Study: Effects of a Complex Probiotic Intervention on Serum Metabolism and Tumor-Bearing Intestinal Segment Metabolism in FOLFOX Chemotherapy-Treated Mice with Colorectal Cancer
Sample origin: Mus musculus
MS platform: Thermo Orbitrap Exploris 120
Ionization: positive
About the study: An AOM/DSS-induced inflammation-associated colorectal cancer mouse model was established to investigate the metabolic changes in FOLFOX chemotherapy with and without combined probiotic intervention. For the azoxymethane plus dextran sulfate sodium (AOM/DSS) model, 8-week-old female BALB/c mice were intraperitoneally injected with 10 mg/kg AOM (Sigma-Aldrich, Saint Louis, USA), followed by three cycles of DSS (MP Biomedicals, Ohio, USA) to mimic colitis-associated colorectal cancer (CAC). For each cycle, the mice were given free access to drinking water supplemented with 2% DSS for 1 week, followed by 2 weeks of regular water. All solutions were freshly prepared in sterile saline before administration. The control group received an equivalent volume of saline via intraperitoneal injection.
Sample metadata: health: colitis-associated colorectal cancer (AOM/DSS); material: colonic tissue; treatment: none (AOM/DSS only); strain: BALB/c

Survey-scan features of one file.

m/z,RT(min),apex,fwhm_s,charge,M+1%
1113.585,1.17,2.8e5,5,1,74
817.075,1.17,2.5e5,8,-,-
418.553,1.17,2.3e5,5,-,-
419.551,1.17,2.2e5,5,-,-
823.067,1.17,2.1e5,8,-,-
79.896,1.17,1.9e5,8,-,-
365.550,1.17,1.9e5,7,-,-
472.554,1.17,1.8e5,5,-,-
417.554,1.17,1.8e5,4,-,-
1111.588,1.17,1.7e5,4,1,110
874.573,1.17,1.5e5,5,1,67
1033.079,1.17,1.5e5,5,1,61
873.574,1.17,1.4e5,5,-,-
714.981,1.17,1.4e5,7,-,-
473.553,1.17,1.4e5,5,-,-
471.556,1.17,1.3e5,5,-,-
392.051,1.17,1.3e5,5,-,-
869.080,1.17,1.3e5,5,-,-
341.044,1.17,1.3e5,8,-,-
549.064,1.17,1.2e5,6,-,-
825.064,1.17,1.2e5,5,-,-
713.567,1.17,1.2e5,5,-,-
714.565,1.17,1.2e5,5,1,51
364.551,1.17,1.2e5,5,-,-
872.574,1.17,1.1e5,5,-,-
654.072,1.17,1.1e5,7,-,-
1199.079,1.17,1.1e5,7,-,-
1186.101,1.17,1.0e5,4,-,-
474.552,1.17,9.8e4,4,-,-
879.065,1.17,9.7e4,5,-,-
311.548,1.17,9.6e4,5,-,-
1032.083,1.17,9.1e4,5,-,-
1188.097,1.18,3.5e5,7,-,-
420.550,1.18,1.2e5,5,-,-
601.068,1.18,9.8e4,4,-,-
711.569,1.18,9.1e4,3,-,-
173.085,1.19,1.9e5,44,-,-
1196.085,1.22,1.3e6,7,-,-
1198.082,1.22,7.2e5,7,-,-
168.032,1.22,1.4e5,4,-,-
337.050,1.22,1.3e5,8,-,-
180.032,1.23,1.3e6,5,-,-
181.037,1.23,8.6e5,10,-,-
737.990,1.23,4.9e5,3,-,-
154.072,1.23,4.6e5,3,-,-
227.970,1.23,4.0e5,3,-,-
745.092,1.23,4.0e5,10,-,-
344.041,1.23,3.9e5,8,-,-
110.035,1.23,3.4e5,5,-,-
211.996,1.23,2.9e5,4,-,-
243.944,1.23,2.6e5,3,-,-
343.005,1.23,1.5e5,9,-,-
74.098,1.23,1.3e5,3,-,-
348.035,1.23,1.1e5,3,-,-
722.052,1.23,9.3e4,7,-,-
83.060,1.25,1.4e6,3,-,-
119.035,1.25,1.0e6,6,-,-
277.062,1.25,6.6e5,3,-,-
261.088,1.25,6.2e5,3,-,-
510.451,1.25,3.3e5,6,1,39
115.063,1.25,3.2e5,5,-,-
183.100,1.25,2.9e5,8,-,-
740.086,1.25,2.5e5,11,-,-
251.101,1.25,2.0e5,3,-,-
160.061,1.25,1.8e5,7,-,-
744.590,1.25,1.6e5,24,-,-
835.603,1.25,1.5e5,15,-,-
213.954,1.25,1.2e5,6,-,-
165.102,1.25,1.1e5,35,-,-
770.604,1.25,1.1e5,8,-,-
527.434,1.25,1.1e5,34,-,-
137.788,1.25,9.5e4,4,-,-
375.144,1.26,1.1e6,3,-,-
311.040,1.26,9.2e5,7,1,14
227.125,1.26,5.4e5,4,-,-
806.568,1.26,5.3e5,18,-,-
752.558,1.26,5.1e5,19,1,50
529.338,1.26,4.5e5,5,1,27
160.024,1.26,4.4e5,7,-,-
299.043,1.26,4.2e5,3,-,-
200.078,1.26,4.2e5,4,-,-
236.018,1.26,3.3e5,11,-,-
353.024,1.26,3.2e5,5,-,-
168.051,1.26,2.9e5,4,-,-
251.995,1.26,2.7e5,11,-,-
397.127,1.26,2.6e5,2,-,-
195.099,1.26,2.4e5,13,-,-
136.048,1.26,2.4e5,6,-,-
431.092,1.26,2.0e5,3,-,-
179.118,1.26,1.9e5,40,-,-
603.106,1.26,1.9e5,3,-,-
442.931,1.26,1.7e5,6,-,-
214.955,1.26,1.6e5,5,-,-
770.561,1.26,1.6e5,18,-,-
438.126,1.26,1.2e5,9,-,-
136.038,1.26,1.2e5,4,-,-
735.357,1.26,1.1e5,3,-,-
767.577,1.26,1.0e5,6,-,-
404.142,1.27,1.1e6,5,1,19
248.124,1.27,1.1e6,5,1,12
